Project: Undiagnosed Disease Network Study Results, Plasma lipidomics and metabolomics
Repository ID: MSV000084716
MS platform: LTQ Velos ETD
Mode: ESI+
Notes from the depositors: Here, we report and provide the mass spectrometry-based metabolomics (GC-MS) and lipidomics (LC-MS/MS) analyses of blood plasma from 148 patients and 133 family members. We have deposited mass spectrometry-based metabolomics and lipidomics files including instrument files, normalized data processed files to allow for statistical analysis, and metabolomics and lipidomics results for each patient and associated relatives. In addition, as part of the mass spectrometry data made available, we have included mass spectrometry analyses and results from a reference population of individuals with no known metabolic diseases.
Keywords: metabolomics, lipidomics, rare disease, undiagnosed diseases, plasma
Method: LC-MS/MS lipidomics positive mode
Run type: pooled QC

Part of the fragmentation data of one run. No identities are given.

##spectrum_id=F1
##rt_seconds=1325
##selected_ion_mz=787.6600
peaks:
* 184.009 -> 100;
* 185.041 -> 26;
* 186.021 -> 6;
* 768.651 -> 5;
* 769.626 -> 14

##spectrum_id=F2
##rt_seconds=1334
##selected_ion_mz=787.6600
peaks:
* 184.077 -> 100;
* 185.076 -> 23;
* 186.102 -> 7;
* 663.715 -> 3;
* 768.743 -> 6;
* 769.758 -> 14

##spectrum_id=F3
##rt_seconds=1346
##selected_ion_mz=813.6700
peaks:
* 184.014 -> 100;
* 185.015 -> 17;
* 186.071 -> 4;
* 629.760 -> 1;
* 689.639 -> 2;
* 752.565 -> 2;
* 753.574 -> 10;
* 754.559 -> 5;
* 794.637 -> 11;
* 795.670 -> 9

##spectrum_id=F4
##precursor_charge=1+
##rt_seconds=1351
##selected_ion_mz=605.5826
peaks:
* 299.256 -> 82;
* 300.246 -> 4;
* 345.394 -> 4;
* 346.347 -> 72;
* 569.809 -> 7;
* 570.605 -> 91;
* 586.839 -> 1;
* 588.535 -> 100

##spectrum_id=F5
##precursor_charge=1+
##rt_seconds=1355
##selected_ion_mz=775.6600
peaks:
* 184.028 -> 100;
* 184.997 -> 20;
* 185.987 -> 4;
* 650.594 -> 3;
* 651.561 -> 1;
* 756.627 -> 13;
* 757.650 -> 7

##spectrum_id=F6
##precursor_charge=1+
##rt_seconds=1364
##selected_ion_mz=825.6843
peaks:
* 184.044 -> 100;
* 185.063 -> 2;
* 641.700 -> 1;
* 642.695 -> 3;
* 764.692 -> 5;
* 765.675 -> 34;
* 766.643 -> 47;
* 795.418 -> 2;
* 796.149 -> 2;
* 796.751 -> 3;
* 807.708 -> 18;
* 825.676 -> 9

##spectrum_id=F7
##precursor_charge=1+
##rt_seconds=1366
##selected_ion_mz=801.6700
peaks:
* 184.023 -> 100;
* 185.020 -> 17;
* 186.069 -> 2;
* 782.686 -> 15;
* 783.696 -> 6

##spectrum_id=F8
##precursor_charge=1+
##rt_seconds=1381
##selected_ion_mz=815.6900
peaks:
* 184.099 -> 100;
* 185.090 -> 22;
* 186.104 -> 5;
* 796.750 -> 10;
* 797.759 -> 17

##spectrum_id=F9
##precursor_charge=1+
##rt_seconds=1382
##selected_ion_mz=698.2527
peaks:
* 147.066 -> 14;
* 149.045 -> 46;
* 167.055 -> 5;
* 207.032 -> 21;
* 209.012 -> 4;
* 221.085 -> 100;
* 225.043 -> 58;
* 227.022 -> 1;
* 239.095 -> 30;
* 281.051 -> 41;
* 285.010 -> 1;
* 295.103 -> 33;
* 299.062 -> 27;
* 313.114 -> 4;
* 341.018 -> 2;
* 355.070 -> 10;
* 359.028 -> 2;
* 369.122 -> 15

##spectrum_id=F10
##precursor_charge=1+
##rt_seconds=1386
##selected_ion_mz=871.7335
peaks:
* 268.199 -> 6;
* 528.457 -> 21;
* 587.414 -> 14;
* 632.700 -> 6;
* 633.485 -> 7;
* 688.608 -> 100;
* 689.546 -> 11;
* 723.631 -> 6;
* 736.687 -> 6;
* 752.659 -> 8;
* 766.661 -> 14;
* 811.704 -> 13;
* 812.684 -> 90;
* 813.672 -> 89;
* 825.933 -> 4;
* 835.619 -> 5;
* 853.761 -> 28;
* 854.781 -> 4

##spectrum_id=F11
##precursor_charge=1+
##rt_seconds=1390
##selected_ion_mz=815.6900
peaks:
* 184.053 -> 100;
* 185.019 -> 30;
* 186.029 -> 9;
* 796.929 -> 2;
* 797.684 -> 26;
* 806.797 -> 2;
* 815.701 -> 1

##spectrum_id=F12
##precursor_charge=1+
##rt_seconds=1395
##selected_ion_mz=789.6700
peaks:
* 184.071 -> 100;
* 185.082 -> 17;
* 186.049 -> 3;
* 770.757 -> 14;
* 771.706 -> 8

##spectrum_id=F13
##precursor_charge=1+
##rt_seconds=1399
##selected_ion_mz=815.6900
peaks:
* 184.066 -> 100;
* 185.079 -> 26;
* 186.082 -> 8;
* 796.993 -> 4;
* 797.758 -> 23;
* 815.700 -> 3

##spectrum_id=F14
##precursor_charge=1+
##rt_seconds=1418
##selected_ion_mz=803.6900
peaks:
* 184.078 -> 100;
* 185.044 -> 18;
* 186.034 -> 3;
* 784.727 -> 17;
* 785.711 -> 8

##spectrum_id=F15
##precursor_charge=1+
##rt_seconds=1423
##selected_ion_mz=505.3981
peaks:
* 265.283 -> 2;
* 309.168 -> 2;
* 337.251 -> 1;
* 356.427 -> 2;
* 362.189 -> 1;
* 371.063 -> 2;
* 378.297 -> 3;
* 393.463 -> 2;
* 400.448 -> 2;
* 447.273 -> 4;
* 459.173 -> 2;
* 464.455 -> 2;
* 469.394 -> 2;
* 486.503 -> 2;
* 487.529 -> 15;
* 488.506 -> 12;
* 496.835 -> 100;
* 497.453 -> 36

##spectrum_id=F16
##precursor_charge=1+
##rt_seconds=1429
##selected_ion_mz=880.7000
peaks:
* 184.027 -> 100;
* 185.017 -> 21;
* 186.030 -> 5;
* 592.530 -> 1;
* 593.526 -> 3;
* 594.547 -> 2;
* 696.667 -> 2;
* 697.749 -> 2;
* 820.748 -> 7;
* 821.788 -> 6;
* 837.633 -> 2;
* 880.695 -> 18

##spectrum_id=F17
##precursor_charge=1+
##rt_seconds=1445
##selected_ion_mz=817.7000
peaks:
* 184.057 -> 100;
* 184.950 -> 21;
* 185.993 -> 5;
* 797.859 -> 1;
* 798.740 -> 15;
* 799.685 -> 11;
* 800.632 -> 2

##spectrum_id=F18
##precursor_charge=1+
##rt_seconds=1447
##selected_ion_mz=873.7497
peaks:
* 104.106 -> 7;
* 159.037 -> 6;
* 177.817 -> 5;
* 184.073 -> 100;
* 185.077 -> 14;
* 320.717 -> 5;
* 442.482 -> 5;
* 472.674 -> 5;
* 475.416 -> 5;
* 476.533 -> 6;
* 539.531 -> 6;
* 635.390 -> 9;
* 645.534 -> 5;
* 659.750 -> 5;
* 690.552 -> 9;
* 787.278 -> 7;
* 830.101 -> 5;
* 845.090 -> 5

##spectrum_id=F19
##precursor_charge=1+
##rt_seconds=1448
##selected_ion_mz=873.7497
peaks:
* 184.034 -> 24;
* 309.375 -> 11;
* 518.935 -> 11;
* 590.614 -> 15;
* 616.461 -> 11;
* 635.396 -> 86;
* 650.658 -> 22;
* 689.963 -> 32;
* 690.678 -> 51;
* 813.799 -> 16;
* 814.732 -> 46;
* 815.714 -> 100;
* 837.796 -> 56;
* 838.800 -> 44;
* 844.374 -> 37;
* 855.025 -> 12;
* 855.901 -> 56;
* 856.790 -> 17

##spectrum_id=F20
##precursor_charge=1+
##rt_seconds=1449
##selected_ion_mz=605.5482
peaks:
* 135.039 -> 7;
* 137.079 -> 4;
* 149.087 -> 4;
* 151.090 -> 5;
* 165.139 -> 5;
* 247.182 -> 16;
* 249.288 -> 6;
* 264.261 -> 30;
* 265.220 -> 70;
* 267.220 -> 22;
* 282.246 -> 4;
* 321.358 -> 11;
* 341.297 -> 24;
* 531.541 -> 7;
* 574.685 -> 4;
* 586.620 -> 28;
* 587.626 -> 21;
* 605.555 -> 100

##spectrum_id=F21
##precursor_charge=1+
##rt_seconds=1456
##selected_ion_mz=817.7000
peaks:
* 184.013 -> 100;
* 185.003 -> 26;
* 186.085 -> 9;
* 693.623 -> 1;
* 798.917 -> 3;
* 799.694 -> 23

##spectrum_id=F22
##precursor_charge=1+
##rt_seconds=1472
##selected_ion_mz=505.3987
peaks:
* 123.104 -> 1;
* 192.248 -> 1;
* 277.348 -> 1;
* 301.106 -> 1;
* 329.281 -> 2;
* 420.295 -> 3;
* 437.151 -> 2;
* 445.238 -> 3;
* 447.298 -> 6;
* 449.440 -> 1;
* 452.967 -> 1;
* 463.194 -> 3;
* 469.507 -> 1;
* 486.212 -> 1;
* 487.456 -> 10;
* 488.480 -> 3;
* 497.000 -> 100

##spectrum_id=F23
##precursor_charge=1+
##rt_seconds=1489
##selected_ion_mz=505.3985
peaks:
* 249.133 -> 1;
* 251.810 -> 2;
* 253.014 -> 2;
* 342.289 -> 1;
* 343.156 -> 1;
* 356.324 -> 1;
* 419.381 -> 1;
* 420.261 -> 2;
* 421.274 -> 1;
* 423.063 -> 2;
* 446.351 -> 2;
* 447.172 -> 8;
* 448.351 -> 1;
* 469.236 -> 2;
* 487.243 -> 14;
* 488.435 -> 5;
* 496.794 -> 100;
* 497.436 -> 27

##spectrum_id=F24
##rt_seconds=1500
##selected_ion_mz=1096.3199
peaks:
* 704.478 -> 26;
* 732.613 -> 32;
* 785.625 -> 84;
* 786.607 -> 58;
* 787.605 -> 49;
* 788.484 -> 36;
* 813.629 -> 34;
* 814.680 -> 100;
* 1011.678 -> 80;
* 1014.511 -> 81;
* 1035.957 -> 43;
* 1036.989 -> 60;
* 1037.889 -> 83;
* 1052.433 -> 29;
* 1063.709 -> 25;
* 1075.836 -> 25;
* 1077.895 -> 39;
* 1080.071 -> 28

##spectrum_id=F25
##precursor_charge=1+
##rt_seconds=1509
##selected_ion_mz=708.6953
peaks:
* 409.418 -> 1;
* 411.388 -> 1;
* 523.712 -> 3;
* 568.562 -> 1;
* 581.435 -> 3;
* 582.618 -> 2;
* 583.526 -> 1;
* 632.663 -> 94;
* 650.641 -> 100;
* 651.254 -> 2;
* 652.138 -> 2;
* 653.963 -> 1;
* 690.682 -> 8;
* 691.729 -> 6;
* 694.116 -> 1

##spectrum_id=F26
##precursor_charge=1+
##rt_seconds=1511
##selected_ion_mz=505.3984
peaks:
* 253.309 -> 1;
* 379.083 -> 2;
* 384.277 -> 1;
* 385.221 -> 2;
* 435.371 -> 2;
* 437.125 -> 2;
* 447.350 -> 6;
* 448.228 -> 1;
* 461.337 -> 1;
* 462.936 -> 3;
* 469.460 -> 1;
* 477.565 -> 1;
* 486.861 -> 1;
* 487.596 -> 4;
* 488.504 -> 4;
* 497.035 -> 100;
* 497.877 -> 2

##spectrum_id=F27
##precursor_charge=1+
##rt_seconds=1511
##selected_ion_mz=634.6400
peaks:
* 95.085 -> 1;
* 121.101 -> 1;
* 252.269 -> 10;
* 253.272 -> 12;
* 254.276 -> 4;
* 264.269 -> 73;
* 265.272 -> 100;
* 266.275 -> 28;
* 282.279 -> 17;
* 283.283 -> 24;
* 284.285 -> 7;
* 368.389 -> 8;
* 369.393 -> 3;
* 370.396 -> 2;
* 604.632 -> 1;
* 615.626 -> 2;
* 616.637 -> 15;
* 634.645 -> 9

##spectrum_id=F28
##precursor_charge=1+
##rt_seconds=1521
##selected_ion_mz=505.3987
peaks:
* 273.265 -> 2;
* 329.187 -> 1;
* 361.182 -> 2;
* 362.217 -> 2;
* 365.267 -> 2;
* 392.664 -> 3;
* 422.914 -> 2;
* 431.375 -> 2;
* 437.146 -> 1;
* 444.381 -> 2;
* 447.263 -> 5;
* 461.287 -> 1;
* 463.151 -> 2;
* 464.263 -> 1;
* 487.430 -> 7;
* 488.500 -> 2;
* 496.804 -> 100;
* 497.450 -> 19

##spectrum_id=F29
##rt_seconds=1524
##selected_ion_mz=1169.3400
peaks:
* 639.493 -> 23;
* 682.534 -> 23;
* 784.002 -> 22;
* 820.661 -> 39;
* 832.682 -> 50;
* 833.507 -> 44;
* 834.687 -> 60;
* 835.869 -> 80;
* 890.174 -> 25;
* 1051.498 -> 35;
* 1084.151 -> 100;
* 1084.995 -> 41;
* 1100.514 -> 22;
* 1108.679 -> 39;
* 1110.788 -> 32;
* 1150.851 -> 65;
* 1151.873 -> 84;
* 1152.772 -> 57

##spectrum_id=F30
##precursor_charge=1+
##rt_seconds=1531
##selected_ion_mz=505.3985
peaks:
* 265.299 -> 2;
* 333.897 -> 1;
* 341.674 -> 3;
* 359.090 -> 1;
* 370.781 -> 1;
* 387.676 -> 2;
* 406.463 -> 1;
* 420.393 -> 1;
* 423.237 -> 2;
* 437.141 -> 5;
* 446.264 -> 2;
* 447.261 -> 5;
* 463.217 -> 3;
* 473.759 -> 2;
* 487.480 -> 9;
* 488.300 -> 3;
* 490.125 -> 2;
* 496.983 -> 100
